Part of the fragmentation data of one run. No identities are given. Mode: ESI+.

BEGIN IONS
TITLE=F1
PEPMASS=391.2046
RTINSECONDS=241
389.2228 100
171.0967 46
197.1149 46
253.1829 41
157.0800 34
169.0805 31
181.0832 29
239.1645 29
131.0621 26
133.0773 26
149.0724 26
183.0973 23
254.1866 23
211.1317 22
313.1664 22
151.0501 21
177.0730 21
145.0425 20
257.1758 19
185.1128 18
285.1723 18
253.1415 18
END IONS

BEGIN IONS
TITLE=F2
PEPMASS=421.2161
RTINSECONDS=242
283.1572 100
265.1443 87
237.1494 86
255.1597 83
311.1528 81
195.0988 72
181.0825 68
169.0818 60
155.0640 54
149.0733 51
157.0795 49
131.0624 48
183.0975 48
117.0441 45
293.1433 44
167.0649 42
247.1332 42
185.0773 41
197.1145 39
329.1643 37
133.0779 36
145.0791 36
END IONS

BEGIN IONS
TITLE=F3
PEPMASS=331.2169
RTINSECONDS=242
271.1934 100
253.1796 89
145.0786 86
171.0983 73
197.1133 62
183.0983 60
105.0434 57
133.0780 56
211.1326 55
107.0596 55
119.0608 53
121.0754 52
169.0818 49
185.1131 47
149.0746 47
93.0423 47
157.0799 46
159.0930 46
215.1267 45
161.1114 43
227.1612 38
173.1145 38
END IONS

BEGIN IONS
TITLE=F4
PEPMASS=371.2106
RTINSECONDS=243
371.2094 100
369.1982 17
159.0966 16
143.0630 13
119.0614 12
161.0724 10
121.0763 9
197.1141 9
271.1942 8
133.0796 8
105.0433 7
231.1229 7
147.0577 7
157.0842 7
225.1480 7
145.0763 7
203.0839 6
199.0953 6
185.1122 6
123.0512 6
239.1644 6
190.1130 5
END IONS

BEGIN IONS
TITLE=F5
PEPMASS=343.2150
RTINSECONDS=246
343.2144 100
341.1993 16
145.0799 9
159.0973 8
149.0722 6
197.1156 6
325.2004 6
157.0791 5
285.2105 5
105.0420 5
119.0617 5
239.1633 5
161.1098 5
169.0817 4
133.0787 4
171.0980 4
173.1144 3
81.0402 3
147.0930 3
143.0609 3
211.1322 3
135.0549 3
END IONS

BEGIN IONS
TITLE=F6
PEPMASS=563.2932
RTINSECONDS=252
382.1829 100
366.1690 92
382.6847 50
366.6712 42
350.1554 41
419.1689 33
350.6569 22
373.1772 13
367.1720 12
383.1860 12
401.1574 12
357.1649 9
361.1602 9
344.1722 9
420.1714 8
375.1783 8
373.6794 7
219.0799 7
285.1742 7
343.1495 7
351.1619 7
387.1409 6
END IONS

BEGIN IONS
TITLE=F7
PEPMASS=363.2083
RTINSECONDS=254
257.1766 100
239.1646 68
185.1142 67
285.1717 64
143.0625 59
149.0741 55
183.0976 49
197.1148 47
169.0814 40
159.0955 38
187.0936 37
171.0969 37
267.1609 35
145.0789 34
157.0808 30
173.1124 29
215.1262 28
131.0622 27
107.0589 24
119.0603 24
135.0567 23
147.0953 23
END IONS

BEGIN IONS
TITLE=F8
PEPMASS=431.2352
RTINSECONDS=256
431.2346 100
371.2113 44
372.2147 11
369.1966 2
373.2188 2
429.2186 1
133.0751 1
145.0764 1
197.1141 1
END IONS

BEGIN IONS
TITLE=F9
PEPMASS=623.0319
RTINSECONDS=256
623.0314 100
540.0037 78
477.9857 30
558.0143 27
475.9890 16
393.9646 15
455.9831 15
413.9719 11
415.9669 10
541.0069 9
331.9443 8
351.9495 5
289.9322 4
457.9782 4
269.9234 4
353.9464 4
END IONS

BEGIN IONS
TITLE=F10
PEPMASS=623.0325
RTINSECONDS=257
623.0322 100
540.0042 83
477.9860 30
558.0157 27
393.9637 18
475.9894 18
455.9829 15
413.9703 12
415.9663 10
541.0085 10
331.9450 9
351.9502 8
457.9777 6
289.9326 5
478.9841 4
353.9475 4
395.9597 4
END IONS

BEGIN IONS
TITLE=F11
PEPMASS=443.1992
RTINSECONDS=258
383.1751 100
443.1981 82
384.1779 22
385.1898 9
365.1653 5
206.0733 5
425.1894 5
247.0790 4
187.0535 4
272.1258 4
428.1756 3
339.1823 3
369.1576 3
401.1848 2
119.0600 2
368.1491 2
105.0419 2
145.0780 2
169.0803 2
355.1816 2
195.0976 2
283.1555 2
END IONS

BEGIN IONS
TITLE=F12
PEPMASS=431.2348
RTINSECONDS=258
431.2337 100
371.2120 81
429.2173 46
369.1951 28
372.2149 16
428.2072 10
370.1971 9
373.1584 9
197.1136 9
355.1477 8
387.2011 8
369.1554 7
337.1393 7
253.1791 7
105.0455 6
157.0775 6
243.0736 6
271.1976 6
159.0944 5
370.2698 5
387.1742 5
415.1694 5
END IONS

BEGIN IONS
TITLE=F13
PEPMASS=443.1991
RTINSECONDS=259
443.1989 100
383.1758 74
206.0746 28
247.0803 22
272.1249 22
384.1779 20
187.0545 19
428.1761 16
369.1589 15
273.1307 9
368.1507 9
425.1879 8
385.1876 8
111.0180 6
429.1786 4
207.0777 4
365.1623 4
248.0833 4
108.0288 4
355.1762 3
370.1611 3
285.1345 3
END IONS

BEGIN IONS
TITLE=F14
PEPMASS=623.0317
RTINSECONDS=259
623.0324 100
540.0044 76
477.9855 27
558.0164 24
475.9894 16
455.9820 15
393.9641 15
415.9666 11
413.9717 11
541.0073 9
331.9454 7
351.9515 6
457.9794 5
353.9477 4
289.9316 4
END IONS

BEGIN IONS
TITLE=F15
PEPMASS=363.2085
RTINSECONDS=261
257.1765 100
149.0742 98
143.0625 82
239.1639 79
183.0977 78
169.0808 78
185.1140 75
285.1741 75
267.1618 75
313.1694 71
197.1143 66
133.0775 65
131.0619 64
159.0952 63
171.0965 63
145.0786 61
295.1581 58
119.0603 58
157.0799 57
187.0933 54
173.1126 53
107.0592 48
END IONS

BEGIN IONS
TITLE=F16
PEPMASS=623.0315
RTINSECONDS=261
623.0316 100
540.0046 80
477.9857 29
558.0156 24
475.9885 16
393.9637 14
455.9841 13
303.0518 11
413.9718 11
415.9665 10
541.0073 9
351.9507 6
331.9453 6
457.9778 5
289.9314 4
END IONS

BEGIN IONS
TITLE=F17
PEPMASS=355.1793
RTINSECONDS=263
355.1801 100
121.0791 8
293.0385 4
133.0778 4
201.1069 4
105.0450 4
129.0464 4
230.1250 4
107.0582 3
173.1122 3
130.9800 3
193.0408 3
159.0951 3
171.0938 3
220.0602 3
95.0572 3
158.0863 3
161.0799 3
207.0565 3
93.0420 3
176.1303 3
159.0123 3
END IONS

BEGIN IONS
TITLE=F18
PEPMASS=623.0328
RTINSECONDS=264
623.0320 100
540.0044 82
477.9856 30
558.0149 28
475.9898 16
393.9650 16
455.9821 14
415.9666 11
413.9714 11
331.9438 9
541.0085 7
351.9516 6
289.9327 4
457.9805 4
353.9474 4
END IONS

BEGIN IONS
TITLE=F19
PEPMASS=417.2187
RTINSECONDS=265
417.2184 100
119.0606 12
415.2017 5
135.0574 2
107.0591 2
120.0636 2
399.2064 1
91.0257 1
END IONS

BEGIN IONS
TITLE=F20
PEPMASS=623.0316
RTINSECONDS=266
623.0316 100
540.0038 77
477.9847 30
558.0158 24
393.9648 16
475.9892 15
455.9827 14
413.9716 11
415.9676 9
541.0041 8
331.9459 8
289.9321 5
351.9526 5
457.9789 4
478.9809 4
END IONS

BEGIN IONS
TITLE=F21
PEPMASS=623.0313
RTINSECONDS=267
623.0309 100
540.0037 78
477.9860 29
558.0148 25
475.9894 16
393.9639 15
455.9836 15
415.9672 11
541.0063 9
413.9715 9
331.9441 8
351.9541 7
289.9307 5
457.9773 4
353.9470 4
END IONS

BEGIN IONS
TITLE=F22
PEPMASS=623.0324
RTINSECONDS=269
623.0317 100
540.0042 79
477.9852 28
558.0159 26
475.9904 16
393.9634 15
455.9831 14
413.9701 10
331.9442 10
415.9664 9
541.0068 8
351.9513 5
457.9794 4
333.9398 4
289.9320 4
END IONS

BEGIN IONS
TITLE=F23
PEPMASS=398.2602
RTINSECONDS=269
300.2769 100
282.2675 93
264.2550 62
265.2450 25
283.2712 19
301.2800 17
81.0391 17
337.1754 16
341.1970 16
121.0753 16
169.0798 12
97.0744 12
151.0556 11
197.1136 11
93.0418 11
139.9877 10
398.2611 9
153.0660 8
239.1643 8
266.2370 8
185.1117 8
145.0790 8
END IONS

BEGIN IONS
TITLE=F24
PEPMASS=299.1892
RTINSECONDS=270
145.0782 100
183.0971 94
143.0627 91
131.0616 90
157.0796 83
105.0436 82
119.0604 78
169.0815 73
159.0959 73
175.0921 72
281.1780 70
161.0749 70
147.0953 69
171.0962 63
197.1127 63
107.0596 62
149.0747 61
173.1135 61
187.0931 60
133.0777 60
173.0762 58
253.1811 57
END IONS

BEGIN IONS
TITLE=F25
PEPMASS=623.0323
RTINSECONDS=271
623.0317 100
540.0044 83
477.9854 29
558.0156 26
393.9638 19
475.9896 18
455.9831 16
415.9660 12
413.9714 11
331.9451 8
541.0080 8
351.9514 7
289.9320 4
457.9788 4
478.9825 4
END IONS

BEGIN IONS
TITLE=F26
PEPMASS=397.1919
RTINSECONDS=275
337.1677 100
397.1915 64
338.1720 21
339.1786 4
119.0602 3
187.0541 3
157.0804 3
151.0530 3
173.0770 2
145.0779 2
185.1137 2
131.0603 2
129.0456 2
355.1751 2
171.0964 2
241.1796 2
173.1140 2
107.0595 2
143.0633 2
297.1758 2
269.1749 2
181.0779 2
END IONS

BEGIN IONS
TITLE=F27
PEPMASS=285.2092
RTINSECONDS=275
149.0739 100
131.0620 63
119.0597 54
145.0794 54
107.0590 50
133.0771 48
105.0431 48
121.0771 42
159.0958 42
93.0417 36
157.0799 36
285.2082 35
81.0405 33
183.0971 30
147.0957 30
173.1133 28
169.0805 28
143.0629 26
199.1313 21
211.1322 21
91.0262 21
155.0647 20
END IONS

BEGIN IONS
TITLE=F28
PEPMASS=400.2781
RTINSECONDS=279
341.1992 100
151.0535 63
338.1703 40
339.1843 24
398.1970 24
281.1297 19
331.1871 18
397.1930 18
313.1719 17
375.1749 14
145.0775 14
263.1207 12
342.2035 11
337.1713 11
131.0623 10
91.0257 10
357.1864 10
107.0591 9
327.1524 8
84.9302 8
119.0602 8
159.0945 8
END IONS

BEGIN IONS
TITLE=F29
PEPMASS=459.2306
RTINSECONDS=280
459.2303 100
399.2072 74
400.2105 22
401.2128 3
END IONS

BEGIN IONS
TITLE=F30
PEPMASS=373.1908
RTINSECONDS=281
373.1908 100
371.2108 15
183.0981 1
169.0790 1
143.0638 1
204.0717 1
203.0899 1
185.1137 1
93.0415 1
187.1308 1
133.0767 1
119.0600 1
157.0826 1
107.0587 1
147.0937 1
181.0762 1
209.1176 1
167.0653 1
247.9171 1
END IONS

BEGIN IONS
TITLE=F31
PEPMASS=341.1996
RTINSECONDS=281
341.1997 100
119.0613 16
145.0785 11
147.0950 10
339.1828 10
183.1019 10
133.0771 9
175.0930 5
109.0414 5
169.0808 5
143.0624 5
157.0798 5
159.0587 5
95.0235 5
107.0583 5
131.0619 5
159.0948 5
187.1273 5
185.1110 4
211.1303 4
309.1404 4
172.1025 4
END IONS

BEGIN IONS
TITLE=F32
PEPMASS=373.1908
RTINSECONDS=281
373.1899 100
371.2109 22
157.0789 1
119.0604 1
133.0784 1
107.0613 1
199.0910 1
105.0425 1
131.0616 1
181.0806 1
165.0714 1
185.1146 1
169.0821 1
173.0719 1
203.0862 1
159.0960 1
213.1060 1
211.0945 1
311.1570 1
163.0943 1
171.0979 1
149.0752 1
END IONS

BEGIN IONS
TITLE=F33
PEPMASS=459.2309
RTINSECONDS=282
459.2308 100
399.2074 71
400.2115 21
401.2150 3
185.1136 1
457.2138 1
397.1961 1
159.0966 1
456.3029 1
375.1774 1
END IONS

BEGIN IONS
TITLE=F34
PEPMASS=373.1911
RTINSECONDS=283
371.2106 100
373.1930 41
119.0607 4
147.0959 3
105.0418 3
247.9168 2
109.0750 2
107.0590 2
157.0780 2
355.1746 2
145.0783 2
135.0564 2
147.0572 2
100.9428 2
225.1065 2
163.0532 2
171.0957 2
191.0882 2
159.0970 2
143.0634 2
118.9562 2
79.0246 1
END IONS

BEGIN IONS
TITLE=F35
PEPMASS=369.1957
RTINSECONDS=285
369.1949 100
107.0584 1
351.1840 1
247.9173 1
133.0758 1
367.1806 1
147.0577 1
159.0952 1
131.0615 1
81.0395 1
121.0387 1
119.0632 1
169.0830 1
109.0757 1
105.0429 1
246.9005 1
151.0910 1
195.0695 1
195.1011 1
145.0743 1
210.1234 1
130.9807 1
END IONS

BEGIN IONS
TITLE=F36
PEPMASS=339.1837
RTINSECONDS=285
339.1836 100
337.2308 8
135.0914 5
135.0591 5
155.0637 5
147.0952 5
133.0791 5
143.0644 4
95.0578 4
181.0834 4
259.1953 4
159.0602 4
105.0433 3
119.0602 3
131.0578 3
225.1483 3
109.0360 3
107.0569 3
109.0783 3
159.0946 3
208.1110 3
123.0510 3
END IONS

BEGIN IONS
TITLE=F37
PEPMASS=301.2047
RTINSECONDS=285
161.0745 100
145.0791 98
159.0961 91
107.0595 80
175.0930 79
133.0775 78
157.0803 77
105.0433 71
173.1130 68
121.0769 68
119.0607 65
93.0417 63
171.0968 62
169.0814 60
147.0948 56
143.0624 54
299.1893 54
131.0625 52
183.0981 51
173.0761 43
225.1471 42
199.1311 41
END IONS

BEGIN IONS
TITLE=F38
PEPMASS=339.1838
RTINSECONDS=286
339.1843 100
133.0785 3
131.0627 3
81.0395 3
147.0942 2
149.0729 2
119.0594 2
105.0432 2
120.0660 2
175.0898 2
147.0560 2
181.0820 1
189.1444 1
135.0564 1
196.0811 1
157.0787 1
123.0917 1
169.0814 1
117.0439 1
163.0877 1
173.0512 1
177.0671 1
END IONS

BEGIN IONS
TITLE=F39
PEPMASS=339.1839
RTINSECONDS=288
339.1836 100
119.0591 4
105.0425 4
337.1657 4
185.1163 4
147.0932 3
145.0799 3
109.0755 2
93.0412 2
337.2282 2
197.1157 2
319.2208 2
189.1049 2
94.0378 2
243.0763 2
283.1934 2
237.0686 2
133.0766 2
149.1093 2
185.0282 2
241.1422 2
135.0931 2
END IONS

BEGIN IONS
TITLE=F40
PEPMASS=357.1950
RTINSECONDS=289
355.1785 100
161.0760 44
357.1938 41
81.0398 35
119.0614 32
205.0384 29
355.1490 28
329.1723 26
131.0638 25
171.0947 24
145.0794 24
107.0597 24
241.0584 23
147.0946 20
311.1579 19
253.1805 19
299.1876 18
183.0979 18
133.0775 17
197.1168 17
159.0955 17
173.1127 17
END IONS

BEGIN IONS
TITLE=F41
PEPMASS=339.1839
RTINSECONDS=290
339.1840 100
133.0782 2
330.1707 1
119.0596 1
107.0581 1
171.0966 1
81.0399 1
149.0766 1
105.0425 1
117.0458 1
109.0734 1
67.0227 1
135.0562 1
159.0971 1
179.1236 1
79.0245 1
337.1710 1
189.1465 1
131.0603 1
106.0473 1
161.0761 1
241.0651 1
END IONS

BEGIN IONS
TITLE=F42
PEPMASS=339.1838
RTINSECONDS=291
339.1842 100
131.0609 3
117.0453 3
105.0420 3
143.0628 2
171.0967 2
119.0602 2
161.0750 2
133.0783 2
93.0406 2
107.0233 2
81.0392 2
145.0795 2
91.0245 2
121.0751 2
107.0580 2
159.0616 1
157.0814 1
121.0421 1
95.0562 1
161.1138 1
134.0487 1
END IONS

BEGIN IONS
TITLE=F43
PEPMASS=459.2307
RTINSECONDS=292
459.2307 100
399.2076 79
400.2118 23
401.2136 3
343.1784 2
END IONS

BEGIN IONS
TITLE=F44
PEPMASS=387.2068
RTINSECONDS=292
355.1791 100
217.1033 52
327.1471 41
356.1830 15
161.0368 14
257.1010 14
387.2074 14
261.0965 11
328.1515 9
370.2013 9
215.0875 8
385.2270 5
369.1971 4
106.0111 4
359.1730 3
202.0787 3
325.2017 3
357.1832 3
218.1067 3
385.1925 3
313.1674 3
203.0878 2
END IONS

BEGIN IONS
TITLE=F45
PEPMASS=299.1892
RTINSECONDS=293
183.0976 100
105.0427 100
145.0786 98
197.1151 97
161.0753 97
159.0956 95
119.0603 94
299.1886 91
281.1769 89
157.0796 87
133.0777 81
185.1130 72
131.0621 61
143.0628 60
171.0975 60
253.1805 59
147.0950 59
173.1121 58
211.1321 57
187.0933 55
175.0922 54
169.0809 53
END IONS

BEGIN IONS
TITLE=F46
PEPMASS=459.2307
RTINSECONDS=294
459.2303 100
399.2073 90
400.2107 23
401.2148 4
456.3057 1
373.1648 1
391.1737 1
343.1825 1
355.1493 1
457.2153 1
END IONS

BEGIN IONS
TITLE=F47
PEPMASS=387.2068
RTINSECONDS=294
355.1793 100
327.1460 57
385.2257 43
217.1033 40
387.2081 33
356.1826 26
325.2043 23
385.1924 22
107.0595 12
328.1506 12
161.0376 11
171.0971 11
257.1028 10
145.0783 10
271.1185 10
151.0553 10
215.0867 9
159.0959 9
370.2065 9
315.1447 8
261.0916 8
327.2190 8
END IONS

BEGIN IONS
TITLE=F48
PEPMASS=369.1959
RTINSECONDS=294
369.1953 100
107.0602 3
119.0609 3
133.0780 3
105.0447 3
163.0573 3
165.0694 2
229.0640 2
95.0575 2
149.0771 2
131.0597 2
185.1136 2
159.0934 2
157.0777 2
161.0751 2
247.9188 2
147.0929 2
203.0844 2
173.1186 2
199.1292 2
158.0529 1
154.0596 1
END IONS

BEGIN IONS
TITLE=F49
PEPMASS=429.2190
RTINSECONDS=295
429.2191 100
369.1953 21
370.2003 7
371.2123 5
427.2029 4
367.1768 2
133.0781 2
107.0597 2
147.0929 2
95.0580 2
159.0958 2
171.0978 2
183.0977 2
121.0387 2
395.3221 2
119.0599 1
145.0813 1
155.0635 1
93.0420 1
372.2153 1
157.0792 1
161.0749 1
END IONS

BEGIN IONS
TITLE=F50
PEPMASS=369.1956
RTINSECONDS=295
369.1958 100
131.0618 3
367.1811 2
203.0836 2
119.0593 2
121.0762 2
105.0453 2
147.0954 2
171.0952 2
295.1109 2
173.1131 2
93.0420 1
243.0920 1
109.0740 1
253.1823 1
145.0783 1
185.0732 1
334.2033 1
133.0750 1
185.1146 1
285.0981 1
144.0694 1
END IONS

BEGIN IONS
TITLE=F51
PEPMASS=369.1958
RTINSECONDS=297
369.1954 100
367.1798 4
145.0768 3
107.0600 3
119.0591 3
203.0836 2
156.0690 2
133.0769 2
161.1105 2
135.0571 2
147.0941 2
117.0451 2
157.0794 2
105.0433 2
143.0645 2
135.0895 2
159.0916 2
131.0613 2
207.0131 2
173.0738 2
199.1252 2
323.1130 2
END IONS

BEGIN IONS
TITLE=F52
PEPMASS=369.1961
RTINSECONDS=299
369.1964 100
171.0965 5
145.0793 4
247.9153 4
212.0872 4
367.1801 4
131.0611 4
93.0397 3
242.1133 3
343.1920 3
157.0775 3
334.2102 3
361.2129 3
159.0967 3
170.0903 2
155.0627 2
186.0783 2
109.0386 2
243.1251 2
187.0902 2
119.0621 2
311.1909 2
END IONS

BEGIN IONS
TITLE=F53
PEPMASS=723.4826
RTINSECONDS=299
373.2265 100
371.2103 34
374.2305 29
372.2153 10
369.1941 7
370.2005 6
375.2352 5
371.1741 4
385.2262 3
407.1876 2
409.1890 2
359.2077 2
399.2046 2
325.2103 1
355.1758 1
387.2431 1
386.2273 1
361.2317 1
389.1744 1
355.2208 1
375.1651 1
416.2119 1
END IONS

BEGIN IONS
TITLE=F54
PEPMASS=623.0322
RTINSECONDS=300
623.0314 100
540.0040 85
477.9855 31
558.0160 29
393.9635 16
475.9908 16
455.9817 15
413.9703 11
415.9667 10
331.9435 9
541.0059 8
351.9527 6
289.9322 5
457.9774 5
373.9581 4
END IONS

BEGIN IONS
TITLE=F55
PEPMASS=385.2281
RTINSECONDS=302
385.2275 100
325.2037 23
355.1804 8
217.1031 7
133.0767 5
145.0793 4
159.0967 4
107.0596 4
326.2069 3
383.2144 3
105.0432 3
341.1688 3
106.0119 3
267.1961 3
173.1124 3
288.1225 3
183.0983 3
109.0743 3
147.0939 3
161.0366 2
211.1334 2
131.0625 2
END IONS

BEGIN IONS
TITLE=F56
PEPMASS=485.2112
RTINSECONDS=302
485.2108 100
425.1881 94
383.1766 52
365.1646 30
426.1914 27
384.1788 14
366.1657 6
245.0642 6
427.1944 5
311.1557 3
385.1823 3
351.1499 2
195.0968 2
283.1550 2
301.1641 2
265.1460 2
329.1631 1
143.0627 1
237.1505 1
223.0959 1
131.0603 1
157.0795 1
END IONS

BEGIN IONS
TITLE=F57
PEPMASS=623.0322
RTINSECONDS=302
623.0312 100
540.0037 80
477.9851 28
558.0146 24
475.9885 16
455.9819 14
393.9642 14
413.9701 11
415.9662 9
541.0079 8
331.9440 8
351.9516 7
289.9322 4
457.9797 4
END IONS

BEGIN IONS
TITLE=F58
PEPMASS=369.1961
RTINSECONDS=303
369.1957 100
203.0814 4
360.7054 4
357.1676 3
367.1827 3
121.0763 3
225.1108 3
203.1244 3
360.2059 3
175.0915 2
177.0708 2
211.0860 2
81.0413 2
129.0453 2
143.0591 2
135.0931 2
173.1126 2
277.0999 2
145.0788 2
105.0433 2
139.0912 2
107.0596 2
END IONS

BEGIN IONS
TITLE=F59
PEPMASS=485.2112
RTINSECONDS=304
485.2104 100
425.1879 75
383.1751 59
426.1911 24
182.0388 19
365.1630 17
384.1802 13
427.2023 9
367.1795 8
325.2675 5
361.2646 4
245.0658 4
366.1668 4
445.2260 4
195.1003 4
419.1680 3
311.1553 3
237.1456 3
126.0073 3
409.2269 3
163.9863 2
401.1558 2
END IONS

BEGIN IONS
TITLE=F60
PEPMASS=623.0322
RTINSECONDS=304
623.0318 100
540.0038 80
477.9851 27
558.0154 26
393.9646 16
475.9894 15
455.9829 13
413.9696 10
541.0076 10
415.9642 9
331.9442 8
457.9789 5
351.9522 5
269.9229 4
289.9327 4
353.9473 4
END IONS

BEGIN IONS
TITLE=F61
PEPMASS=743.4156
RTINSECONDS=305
427.2037 100
367.1802 29
428.2074 23
339.1847 20
368.1834 7
341.1992 6
340.1878 5
429.2106 4
343.2150 3
342.2034 1
313.1681 1
END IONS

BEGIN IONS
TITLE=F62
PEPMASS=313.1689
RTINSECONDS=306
187.0927 100
183.0978 94
169.0812 92
143.0625 91
155.0637 89
131.0619 83
267.1616 72
145.0785 71
157.0804 66
105.0431 64
119.0607 63
197.1150 61
129.0462 59
159.0589 58
171.0968 57
313.1697 57
141.0469 56
173.0763 54
147.0580 54
171.0609 53
149.0741 52
181.0811 50
END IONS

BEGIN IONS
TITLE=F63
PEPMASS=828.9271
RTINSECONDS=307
427.2044 100
428.2072 33
367.1802 23
429.2108 4
368.1838 4
427.4778 2
427.7910 1
313.1695 1
461.1808 1
405.2209 1
443.1695 1
END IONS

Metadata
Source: Sarcophyton glaucum
Instrument: maXis
Preparation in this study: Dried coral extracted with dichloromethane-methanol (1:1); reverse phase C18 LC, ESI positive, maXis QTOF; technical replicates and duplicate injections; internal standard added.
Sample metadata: extract: dichloromethane-methanol (1:1); setting: Peleliu; latitude and longitude as deposited: 6.98 N, 134.22 E; strain: S. glaucum clade F; material: soft coral crude extract; method: C18 reverse phase, ESI positive, maXis
Project: Sarcophyton coral samples from Palau
Accession: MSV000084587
